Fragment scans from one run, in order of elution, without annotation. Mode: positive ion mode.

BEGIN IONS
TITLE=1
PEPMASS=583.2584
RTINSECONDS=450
583.259 67
505.306 9
504.305 26
503.300 100
501.308 4
460.278 4
459.275 9
416.254 3
415.246 10
389.235 4
371.223 3
249.042 8
222.020 3
205.014 8
END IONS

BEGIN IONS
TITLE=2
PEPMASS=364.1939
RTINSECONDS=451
342.175 28
341.173 100
339.182 45
323.166 10
321.149 15
275.050 10
269.098 9
215.145 8
201.030 8
187.003 7
165.035 18
114.946 7
102.091 7
99.115 9
END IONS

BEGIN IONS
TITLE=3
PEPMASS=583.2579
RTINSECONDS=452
583.262 84
581.263 4
505.308 7
504.304 45
503.303 100
501.313 6
460.280 7
459.281 14
417.257 4
415.251 14
249.042 17
248.031 5
205.015 8
160.989 4
END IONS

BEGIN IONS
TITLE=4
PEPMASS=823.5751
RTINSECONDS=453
823.575 100
822.017 2
821.505 1
820.641 1
764.528 1
763.510 1
539.198 1
420.182 1
328.201 1
235.155 1
202.157 1
197.122 1
183.067 1
117.091 1
END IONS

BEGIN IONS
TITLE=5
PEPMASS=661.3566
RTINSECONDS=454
661.355 100
659.301 1
581.405 1
580.405 1
579.409 2
543.420 1
542.409 3
541.406 11
341.172 2
323.164 1
309.132 1
265.101 2
239.086 2
177.110 1
END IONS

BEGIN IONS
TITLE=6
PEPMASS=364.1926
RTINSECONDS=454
342.180 39
341.176 100
340.197 10
339.187 21
321.156 18
319.155 13
299.134 9
234.099 9
217.041 10
177.165 13
168.996 10
165.029 9
152.093 13
116.964 15
END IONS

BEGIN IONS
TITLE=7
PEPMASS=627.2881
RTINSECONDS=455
627.285 94
549.338 7
548.330 28
547.328 100
545.322 5
504.301 5
503.298 14
501.316 4
460.279 5
459.278 10
415.240 6
293.065 4
283.263 25
249.043 6
END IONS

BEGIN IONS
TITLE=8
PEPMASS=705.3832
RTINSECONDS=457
705.382 100
626.498 1
625.487 1
587.442 1
586.434 3
585.433 9
579.983 1
541.415 1
469.351 1
331.173 1
239.083 1
184.070 1
177.110 1
END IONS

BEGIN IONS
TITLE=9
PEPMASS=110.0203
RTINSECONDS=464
99.012 28
98.950 13
98.511 100
89.504 21
END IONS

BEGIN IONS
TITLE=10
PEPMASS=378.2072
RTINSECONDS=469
361.296 15
358.156 9
356.191 18
355.192 100
354.209 11
353.174 11
353.060 11
337.181 46
253.175 11
249.112 14
243.072 12
231.080 11
201.035 13
187.099 11
END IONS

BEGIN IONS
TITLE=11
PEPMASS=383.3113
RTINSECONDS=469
383.317 100
381.336 17
381.287 13
359.333 20
359.184 11
357.201 10
338.337 16
335.168 10
276.021 10
254.249 12
249.062 9
229.101 14
195.035 10
184.072 12
END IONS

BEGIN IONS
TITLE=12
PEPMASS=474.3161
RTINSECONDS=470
474.320 100
472.353 36
471.366 42
471.336 43
426.959 24
381.133 27
353.193 24
313.271 23
283.269 32
218.140 26
218.114 25
201.168 21
125.134 21
89.059 21
END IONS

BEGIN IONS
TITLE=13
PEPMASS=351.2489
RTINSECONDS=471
351.247 100
349.270 77
349.196 9
336.325 10
325.975 8
311.082 8
264.262 7
262.176 8
251.235 9
189.070 7
164.030 14
END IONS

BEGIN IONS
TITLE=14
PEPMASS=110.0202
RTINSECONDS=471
100.944 27
99.948 37
99.014 100
98.951 34
END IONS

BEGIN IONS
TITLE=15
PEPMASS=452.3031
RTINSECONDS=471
452.310 60
450.359 58
441.313 56
345.193 65
340.149 58
297.081 52
284.160 48
281.112 43
271.119 80
215.148 43
189.174 57
177.093 70
111.120 100
99.080 57
END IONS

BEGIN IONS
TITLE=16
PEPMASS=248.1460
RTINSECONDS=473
206.139 14
203.174 8
190.048 7
187.999 100
186.002 24
164.984 22
133.105 13
124.088 100
123.115 19
113.964 9
109.098 14
107.059 9
95.086 10
81.069 7
END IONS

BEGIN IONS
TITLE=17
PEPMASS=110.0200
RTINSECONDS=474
100.949 64
99.014 100
82.937 75
END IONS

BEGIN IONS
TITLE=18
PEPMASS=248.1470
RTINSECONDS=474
229.137 6
206.136 41
191.992 16
189.993 15
189.108 15
189.001 16
187.999 34
178.969 27
164.982 16
156.989 17
124.840 5
124.085 100
END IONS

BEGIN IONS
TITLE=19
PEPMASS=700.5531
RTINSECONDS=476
700.555 100
685.541 8
683.536 10
639.506 8
531.355 7
419.251 7
337.101 8
283.259 10
269.279 9
184.075 25
177.110 10
133.084 8
97.104 8
89.058 9
END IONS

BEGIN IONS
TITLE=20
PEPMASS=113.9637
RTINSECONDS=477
113.964 100
108.959 21
END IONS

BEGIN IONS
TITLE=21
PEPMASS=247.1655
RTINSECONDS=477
247.169 95
235.117 5
230.144 9
230.068 9
206.143 19
194.001 8
188.005 8
165.109 9
125.091 13
124.084 100
91.056 13
END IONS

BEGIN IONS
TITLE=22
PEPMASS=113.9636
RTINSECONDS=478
113.961 100
90.949 17
END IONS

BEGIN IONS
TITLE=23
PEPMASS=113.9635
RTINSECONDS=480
114.089 100
113.964 73
END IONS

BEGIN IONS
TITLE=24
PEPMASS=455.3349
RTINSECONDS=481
455.332 100
453.234 9
437.364 10
435.336 14
385.130 12
357.352 12
340.103 14
311.229 11
297.319 10
225.181 13
198.084 12
167.143 16
105.071 12
89.061 19
END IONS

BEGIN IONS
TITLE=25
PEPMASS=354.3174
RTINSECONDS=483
354.319 78
333.308 20
332.301 17
331.305 100
331.128 18
307.138 25
264.269 17
231.145 24
209.193 24
149.101 34
123.048 18
107.055 21
98.042 21
95.088 22
END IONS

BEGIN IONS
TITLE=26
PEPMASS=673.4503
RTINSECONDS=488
673.448 100
671.500 15
671.434 11
670.446 21
431.312 12
411.352 17
401.215 11
399.200 11
370.317 14
328.299 12
270.290 12
226.153 15
187.055 11
175.107 13
END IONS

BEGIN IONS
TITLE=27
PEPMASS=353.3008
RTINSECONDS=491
349.323 43
331.303 100
313.294 77
312.311 33
295.140 48
255.068 36
232.228 33
230.159 58
230.140 50
184.074 44
169.081 42
159.114 39
129.094 39
95.015 54
END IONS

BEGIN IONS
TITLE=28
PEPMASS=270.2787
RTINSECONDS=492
270.282 100
255.216 2
238.245 4
237.218 12
229.215 8
227.136 6
161.131 6
154.120 5
135.107 4
129.090 8
113.056 7
111.118 9
95.084 6
END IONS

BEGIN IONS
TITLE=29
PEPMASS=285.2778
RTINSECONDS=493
285.274 100
283.270 5
261.894 5
243.135 4
199.165 5
183.171 6
167.144 5
163.146 6
157.119 9
135.112 4
125.095 5
109.098 6
97.101 4
97.060 4
END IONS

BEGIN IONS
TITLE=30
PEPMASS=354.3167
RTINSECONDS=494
354.320 64
333.311 17
331.304 100
314.300 10
295.273 12
294.138 10
268.079 19
223.783 16
222.090 15
183.061 16
165.160 19
164.117 26
155.120 16
101.062 15
END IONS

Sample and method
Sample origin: Homo sapiens
Acquired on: maXis
Preparation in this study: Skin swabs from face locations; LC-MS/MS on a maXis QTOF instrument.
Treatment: Colgate facial cleanser
Material: facial skin swab
Time: day 14, 84 hours after use
Title: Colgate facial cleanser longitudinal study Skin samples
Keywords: Facial cleanser, skin, temporal
Accession: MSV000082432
